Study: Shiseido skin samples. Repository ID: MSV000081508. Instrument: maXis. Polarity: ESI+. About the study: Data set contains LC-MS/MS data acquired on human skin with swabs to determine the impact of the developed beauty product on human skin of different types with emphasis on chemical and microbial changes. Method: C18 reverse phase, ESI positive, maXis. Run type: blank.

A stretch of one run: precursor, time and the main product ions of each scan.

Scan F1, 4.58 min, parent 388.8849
302.3463 188
308.0017 229
314.8470 206
351.8733 190
368.8626 190
370.3800 194
370.8766 250
378.3718 270
386.8938 446
388.8884 999

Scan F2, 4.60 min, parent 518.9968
268.9178 218
377.8818 247
394.8296 225
397.8186 261
498.4986 999
498.6074 269
498.9819 254
507.4945 914
507.9872 210
516.4992 210

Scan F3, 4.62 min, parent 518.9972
257.9839 154
330.9812 121
411.9497 154
427.7516 136
451.5005 174
466.3014 181
498.1909 140
507.4943 999
507.9924 155
516.4922 148

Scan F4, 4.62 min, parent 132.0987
86.0943 999
113.9626 573
114.9604 366
132.1025 490

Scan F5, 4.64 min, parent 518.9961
175.9872 118
377.4019 114
430.8421 125
460.4808 149
463.4142 134
492.8321 139
498.4929 310
504.8064 123
507.5053 999
508.0156 429

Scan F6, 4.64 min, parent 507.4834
283.8927 495
321.9319 454
325.3463 612
330.9467 474
338.7777 464
399.8020 500
401.0296 500
442.4767 484
498.4949 999
504.3609 459

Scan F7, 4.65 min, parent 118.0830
100.0191 101
101.0051 129
118.0845 999

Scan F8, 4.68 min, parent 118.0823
95.0126 231
100.0214 171
118.0863 999

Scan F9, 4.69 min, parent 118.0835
116.0454 202
118.0871 999

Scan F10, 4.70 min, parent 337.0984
213.9232 252
251.0118 222
254.8827 171
275.1521 204
310.0141 160
317.2104 190
320.9283 234
325.8948 169
326.9058 197
337.0995 999

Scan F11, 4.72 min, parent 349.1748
117.0915 724
193.0102 999
205.0813 990
209.0681 660
239.2321 697
282.8702 990
290.8825 532
307.2510 559
311.8829 852
331.2169 678

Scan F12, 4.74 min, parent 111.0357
79.0167 999
88.0225 820
96.0082 572
97.0257 366
97.0409 105
109.0368 445

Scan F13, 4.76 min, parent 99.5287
74.9372 781
88.0241 999
97.0057 338
97.0250 901

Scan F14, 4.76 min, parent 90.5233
79.0170 999
87.6203 43
88.0221 267

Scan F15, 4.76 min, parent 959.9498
302.8912 217
364.3980 192
392.7858 220
448.2476 300
740.0457 227
853.0604 280
862.5967 290
873.3514 185
876.7534 332
959.9603 999

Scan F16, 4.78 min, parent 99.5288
79.0199 231
88.0219 999
97.0252 199

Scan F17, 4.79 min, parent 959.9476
460.7842 584
467.0411 646
599.6857 999
650.0384 876
704.1950 553
732.9385 531
746.0779 607
771.0186 592
772.7267 723
858.1456 669

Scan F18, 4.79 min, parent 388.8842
255.0397 415
289.1272 351
314.8470 430
334.8634 612
352.8872 322
370.8787 999
371.8904 419
377.8749 802
381.3574 344
388.8867 734

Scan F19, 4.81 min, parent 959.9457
501.8050 568
616.7236 610
641.7304 547
745.3118 904
812.6597 999
882.0561 778
888.8922 652
895.5964 757
907.4324 620
922.0060 767

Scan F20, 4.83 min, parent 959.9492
483.9924 738
721.7876 738
763.6682 651
775.6531 999
824.6584 890
834.9899 955
848.1129 651
888.6343 662
896.6495 597
941.9996 695

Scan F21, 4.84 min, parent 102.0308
79.0181 512
84.9680 461
88.0216 999

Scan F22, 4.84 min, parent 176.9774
107.0471 682
117.9593 658
140.9563 603
158.9722 999

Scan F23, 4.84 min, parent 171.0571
135.9671 586
151.9777 999

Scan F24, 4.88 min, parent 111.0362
88.0243 866
91.0283 400
92.0412 56
96.0060 358
97.0282 999
100.0277 393
102.0306 228
105.0158 480

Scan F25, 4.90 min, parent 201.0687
89.9792 24
140.9524 71
154.1204 66
163.9699 74
165.0030 80
176.9672 73
177.1430 41
184.9648 80
194.9937 109
201.0721 999

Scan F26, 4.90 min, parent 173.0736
119.0397 16
141.9422 127
167.9436 122
173.0772 999

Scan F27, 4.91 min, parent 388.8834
251.0875 448
298.8955 619
310.9156 741
314.8547 648
331.1071 444
332.8595 678
344.3495 507
350.8573 453
368.9203 639
370.8822 999

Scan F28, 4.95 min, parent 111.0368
77.9996 580
88.0223 999
91.0238 540
97.0277 656
99.0142 721
100.0321 626

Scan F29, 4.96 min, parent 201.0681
199.9958 110
200.2035 122
201.0717 999

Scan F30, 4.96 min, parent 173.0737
90.9015 148
115.9717 160
148.0538 75
156.9696 67
159.0347 121
163.9646 145
173.0770 999

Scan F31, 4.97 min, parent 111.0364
74.9792 512
79.0221 707
87.0021 656
88.0228 717
90.0064 476
91.0273 768
97.0327 999
99.0122 563
100.0298 538
102.0285 425

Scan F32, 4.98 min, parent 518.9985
300.8934 332
348.3120 332
444.3062 357
471.9282 365
498.4890 839
501.0663 328
507.5054 999
508.0085 449
508.5021 368
518.9931 649

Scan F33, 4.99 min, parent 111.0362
87.0042 640
88.0235 969
97.0314 507
100.0332 999
108.0176 507

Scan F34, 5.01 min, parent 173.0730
142.9824 84
155.0616 63
173.0770 999

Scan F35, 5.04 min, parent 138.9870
84.9604 861
102.9703 779
114.0895 241
120.9795 999
121.8896 76
138.9892 915

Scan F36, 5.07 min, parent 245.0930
185.0781 941
229.2191 999

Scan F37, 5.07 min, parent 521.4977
168.9747 298
365.9208 323
381.8062 289
422.2983 289
451.5023 266
456.4604 389
480.9876 278
498.4911 999
507.4969 458
508.5318 312

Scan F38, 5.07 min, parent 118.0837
84.9573 132
118.0855 999

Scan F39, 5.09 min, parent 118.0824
82.0150 999
114.1444 568

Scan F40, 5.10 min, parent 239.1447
88.0455 191
89.0570 414
133.0835 543
177.1169 113
195.1209 183
230.9288 340
239.1471 999

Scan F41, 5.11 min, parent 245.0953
180.1722 137
186.0074 106
245.0978 999

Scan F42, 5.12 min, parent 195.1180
133.0803 349
135.0428 576
136.0717 460
158.9770 328
176.9789 999

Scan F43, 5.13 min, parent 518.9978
246.9847 134
297.0988 153
368.4504 170
420.8381 176
448.8458 204
477.9169 171
498.5021 134
507.4981 999
509.0045 135
516.0278 137

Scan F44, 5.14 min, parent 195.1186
131.1244 80
133.0833 101
135.0449 232
158.9656 999
172.9641 438
176.9793 948
177.9820 240
179.0811 148
188.9721 405

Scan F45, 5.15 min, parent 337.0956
258.8929 81
266.8685 61
272.8949 122
298.9883 67
302.8755 216
308.9103 83
312.9214 92
328.9646 150
335.1617 161
337.1006 999

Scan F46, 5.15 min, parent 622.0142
269.9991 916
380.7610 874
422.7081 812
455.2656 885
460.4875 947
464.7767 999
469.3250 916
550.7811 906
554.4553 801
576.7449 874

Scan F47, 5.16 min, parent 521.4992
337.8992 252
424.4736 240
427.3640 240
446.1532 206
498.4772 417
498.5135 327
499.0095 221
507.4934 999
507.9753 242
516.5104 347

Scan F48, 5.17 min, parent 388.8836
136.0691 254
217.8777 247
260.9048 203
274.8958 365
308.9082 265
350.8695 245
353.8759 226
370.8700 311
375.3595 191
388.8862 999

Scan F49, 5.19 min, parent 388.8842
248.8819 476
267.0676 546
310.9118 672
316.8482 910
332.8506 681
337.7401 485
359.8688 626
368.8932 999
370.8781 859
387.2375 700

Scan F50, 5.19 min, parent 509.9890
321.9292 323
323.1558 354
459.8328 335
480.9787 348
491.4884 270
498.4972 422
500.6535 270
507.4353 326
507.4893 999
508.0009 561

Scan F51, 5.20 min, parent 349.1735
194.9064 924
246.9504 763
268.9014 594
270.0881 735
306.8797 707
313.8767 641
320.8855 735
322.8788 603
330.9243 631
338.8699 999

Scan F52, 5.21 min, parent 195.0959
133.0827 323
135.0416 209
149.0583 112
154.1270 104
158.9675 86
175.9713 138
176.9826 999

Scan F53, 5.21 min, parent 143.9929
84.9749 690
85.0378 999
120.9440 439
120.9792 658
124.9716 552
138.9904 569

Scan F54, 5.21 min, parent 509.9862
187.9484 227
246.9216 260
392.8049 214
398.4209 216
406.3085 220
415.8511 255
466.8504 371
472.5159 244
489.9575 270
507.5037 999

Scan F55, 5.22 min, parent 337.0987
228.1471 245
241.9647 264
243.8633 220
299.9021 220
301.1850 234
308.9124 226
318.8666 333
325.3961 256
335.2244 226
337.1002 999

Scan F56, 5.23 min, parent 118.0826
90.9470 137
99.9871 143
118.0844 999

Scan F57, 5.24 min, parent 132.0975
86.0978 999
113.9601 225
132.0958 508

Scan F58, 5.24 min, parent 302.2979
209.0513 263
230.9289 625
259.1527 432
268.9137 479
274.9175 456
278.9499 339
283.1783 999
284.1740 502
284.2837 689
285.2906 432

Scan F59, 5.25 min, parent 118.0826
118.0885 999
118.1141 125

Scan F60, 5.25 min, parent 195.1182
107.0709 191
108.0746 174
116.9674 157
135.0453 178
136.0850 43
140.9519 124
167.0695 114
172.9761 274
175.9676 126
176.9781 999

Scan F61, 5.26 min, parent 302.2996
201.0498 396
249.9345 999
253.9305 632
258.2728 717
266.9706 830
273.0383 566
283.1713 848
284.1849 651

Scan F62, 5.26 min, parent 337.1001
226.0436 260
296.8892 211
297.8865 125
298.9284 322
311.9070 318
312.1841 94
318.8893 350
326.9475 435
335.2526 251
337.1010 999

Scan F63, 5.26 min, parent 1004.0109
557.2997 227
593.6837 247
682.4299 190
803.6880 204
811.7281 264
891.5942 253
936.6233 212
943.9888 999
945.0093 190
980.6837 221

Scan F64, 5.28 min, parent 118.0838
100.9976 254
107.0401 158
118.0852 999

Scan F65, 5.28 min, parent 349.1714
151.0980 801
227.0159 490
251.8550 999
255.0625 792
266.8416 660
318.8420 565
324.8804 923
326.9117 829
332.9071 697
347.2367 452

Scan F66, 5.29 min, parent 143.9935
84.9586 383
116.9311 383
125.9813 314
133.9749 999

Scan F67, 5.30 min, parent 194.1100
133.0864 437
152.9497 220
158.9452 153
167.0660 280
174.9752 226
175.0000 162
175.0983 253
176.9814 999
178.9823 118
194.1140 875

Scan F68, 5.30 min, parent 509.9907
250.9161 157
364.0219 162
375.8697 160
471.4836 155
478.9217 236
480.9515 188
490.9579 277
506.9955 184
507.4924 999
507.9996 258

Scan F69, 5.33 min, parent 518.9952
329.9794 207
431.8442 244
433.8228 232
433.9926 223
434.3209 228
489.5530 303
498.4957 421
498.9911 280
507.4985 999
510.3958 218

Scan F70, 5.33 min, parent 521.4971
248.9188 320
431.3594 265
450.3190 310
452.4916 224
463.8286 336
498.4878 786
500.4869 250
507.5047 999
509.9875 299
516.4995 349

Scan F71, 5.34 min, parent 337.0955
260.9078 705
284.8511 245
290.9142 451
296.9230 705
308.9011 401
318.9047 558
319.8790 999
331.2221 588
335.1296 509
335.2132 578

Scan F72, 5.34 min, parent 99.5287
79.0196 231
82.0127 323
88.0209 217
97.0054 336
97.0271 999

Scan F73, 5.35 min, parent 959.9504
458.8681 395
477.7011 481
625.5648 999
681.2307 489
683.3860 705
689.6987 388
705.0679 589
713.9602 446
770.3794 611
940.9980 956

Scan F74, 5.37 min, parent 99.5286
79.0201 999
82.0249 708
87.0052 502
88.0212 583
95.0257 151
97.0269 556

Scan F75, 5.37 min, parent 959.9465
357.9874 935
511.8079 596
533.3441 999
639.2238 853
696.5809 871
791.1738 853
795.4750 623
812.7070 853
813.1997 816
958.0012 834

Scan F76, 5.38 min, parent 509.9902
213.1035 191
313.3326 241
341.0336 269
346.8086 213
421.8687 225
451.4953 274
498.4928 571
498.9959 494
507.4964 999
508.0078 282

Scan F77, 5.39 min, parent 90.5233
88.0230 999

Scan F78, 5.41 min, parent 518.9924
319.9376 209
344.3604 179
360.9982 198
384.3246 202
397.3629 215
407.2567 301
498.4656 206
498.9975 285
507.4964 999
508.0014 238

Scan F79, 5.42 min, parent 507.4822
227.9197 472
306.8286 455
308.3641 405
337.1190 441
337.3413 437
434.7762 468
444.8371 572
477.1292 414
488.8293 437
498.5010 999

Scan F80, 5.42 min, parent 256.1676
80.9466 389
165.1281 404
214.9657 225
216.9601 247
221.0222 314
236.9329 258
239.1509 999
239.9373 370
242.9353 423
244.9318 284

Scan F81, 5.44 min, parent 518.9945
150.9527 263
247.9237 349
258.9613 305
377.4673 263
433.9449 263
434.8279 281
481.4849 418
498.4921 713
507.4952 999
511.0042 307

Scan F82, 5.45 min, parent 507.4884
249.0148 597
300.9285 653
380.0374 779
438.8377 609
451.9909 597
464.0949 590
486.7904 748
498.4917 999
499.0101 929
500.4916 609

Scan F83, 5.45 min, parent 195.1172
107.0493 134
175.9749 144
176.9807 999
177.1131 198
177.9736 149

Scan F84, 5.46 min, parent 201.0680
159.9699 999

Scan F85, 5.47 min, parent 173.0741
105.0739 168
173.0723 999

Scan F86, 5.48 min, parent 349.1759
151.0973 688
245.8614 903
269.9183 836
294.3568 740
298.9086 681
299.8958 644
305.8574 799
312.8916 999
327.8910 718
329.8835 984

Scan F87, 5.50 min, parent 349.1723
157.9273 694
243.0723 862
279.9229 580
300.8622 595
303.1730 709
323.3815 732
328.0800 687
329.8690 999
329.9568 786
335.8640 771

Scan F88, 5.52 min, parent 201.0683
161.0705 999
176.9680 946

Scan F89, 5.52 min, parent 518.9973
314.3359 467
381.8041 422
433.9520 388
462.4464 395
498.4149 501
498.4802 395
507.4975 999
507.5242 897
509.5120 418
510.0035 490

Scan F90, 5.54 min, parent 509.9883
118.0038 232
248.9918 192
261.0822 302
329.8860 200
385.0661 227
415.8308 315
498.4881 988
498.9927 227
507.5007 999
508.0056 310

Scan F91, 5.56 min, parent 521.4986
95.0087 566
339.9290 236
420.3421 250
435.8375 270
443.8295 401
498.4925 999
507.4963 988
507.7740 233
508.0099 359
510.6612 322

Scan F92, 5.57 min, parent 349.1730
171.9815 358
277.8719 482
288.8842 389
294.8678 464
307.9254 455
329.8851 999
330.8750 380
338.9270 398
339.8821 353
347.0589 362

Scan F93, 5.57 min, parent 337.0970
231.0002 606
266.1028 381
284.8618 393
290.9062 404
294.3632 445
305.8800 612
308.9037 999
319.0782 571
320.9693 445
322.0475 802

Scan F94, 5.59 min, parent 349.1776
244.9063 179
275.8491 104
284.8808 107
291.8573 109
329.1923 117
332.9024 129
336.8927 173
342.3019 98
347.2193 107
349.1787 999

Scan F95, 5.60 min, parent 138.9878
84.9591 999
102.9697 930
120.9788 716
121.9887 132
122.0180 106
127.0108 132
134.9424 138
138.9908 988

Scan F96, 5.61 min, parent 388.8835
149.0229 461
205.0092 520
256.8907 424
282.8943 639
292.8976 671
316.8572 483
331.3820 479
370.8791 999
371.2123 420
386.8811 443

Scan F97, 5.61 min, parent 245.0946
124.0866 267
140.0368 41
233.9433 53
245.0945 999

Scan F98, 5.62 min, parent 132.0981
86.0952 999
113.8957 111
113.9646 782
114.0584 414
114.1043 182

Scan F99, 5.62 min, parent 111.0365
79.0171 999
87.0012 361
88.0224 800
91.0256 449
99.0131 597

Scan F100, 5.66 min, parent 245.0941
186.9194 280
235.9617 237
245.0976 999

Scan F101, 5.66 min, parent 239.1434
133.0841 999
153.9439 601
178.9136 250
181.0745 347
213.0152 273
213.9373 412
221.1475 328

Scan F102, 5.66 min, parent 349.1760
113.1516 603
140.1483 574
252.8684 603
283.1758 503
293.8661 787
295.8741 999
329.8974 560
332.8890 446
334.8420 701
339.8861 475

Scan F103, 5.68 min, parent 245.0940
167.0018 30
170.9253 193
194.1320 129
201.0422 119
203.9184 170
245.0975 999

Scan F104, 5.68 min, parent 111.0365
86.9993 538
88.0254 956
92.9492 452
92.9787 190
97.9306 309
100.0298 999

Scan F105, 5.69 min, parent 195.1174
95.0832 440
135.0441 266
158.9696 513
167.0744 380
172.9678 999
176.9789 940
177.0248 403
188.9946 321
195.1142 335

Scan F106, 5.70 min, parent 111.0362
88.0195 184
90.5251 622
98.5122 219
99.0113 172
99.5314 999
108.5330 122

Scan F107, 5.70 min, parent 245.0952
115.9572 669
208.9322 852
212.1445 749
230.9401 845
231.9606 999
239.9318 749

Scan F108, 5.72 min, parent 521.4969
167.0024 369
411.3642 289
423.7991 369
424.8242 278
479.0025 327
498.4889 707
498.5916 289
499.4986 348
507.4981 999
508.5162 341

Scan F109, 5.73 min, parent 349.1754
149.0059 999
258.8742 561
263.9213 809
299.9041 834
305.0446 611
309.9084 561
320.8867 619
326.9102 685
331.8861 677
339.3961 974

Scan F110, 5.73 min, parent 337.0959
206.9256 675
233.0970 482
236.9360 799
245.8586 661
252.8471 999
292.3524 448
319.1992 296
320.9246 400
329.8926 172

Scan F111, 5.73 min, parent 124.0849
87.9926 251
109.0362 318
124.0841 999

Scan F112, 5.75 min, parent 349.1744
201.0478 239
224.0637 169
251.0843 171
274.8142 155
274.8630 184
296.8658 239
320.8875 138
329.2791 157
347.1774 134
349.1787 999

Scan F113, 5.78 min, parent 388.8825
221.9257 831
274.9010 583
291.9042 784
294.9048 469
310.9019 670
337.9057 469
339.3947 999
342.0494 577
353.8730 744
356.1925 556

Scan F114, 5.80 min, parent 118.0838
98.9936 154
118.0852 999

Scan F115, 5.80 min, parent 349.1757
242.9296 807
257.0594 369
283.8819 999
310.8641 430
320.8932 730
330.3941 768
333.1994 515
333.3927 661
338.3837 845
340.8910 653

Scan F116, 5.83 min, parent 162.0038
84.9577 576
131.9722 525
143.9950 999
144.9983 346

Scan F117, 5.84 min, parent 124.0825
88.9576 155
124.0843 999

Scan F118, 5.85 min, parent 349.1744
156.9162 678
235.0446 937
308.9070 703
314.8883 863
326.9167 604
330.3214 296
332.2021 999
332.8542 802
334.8549 234
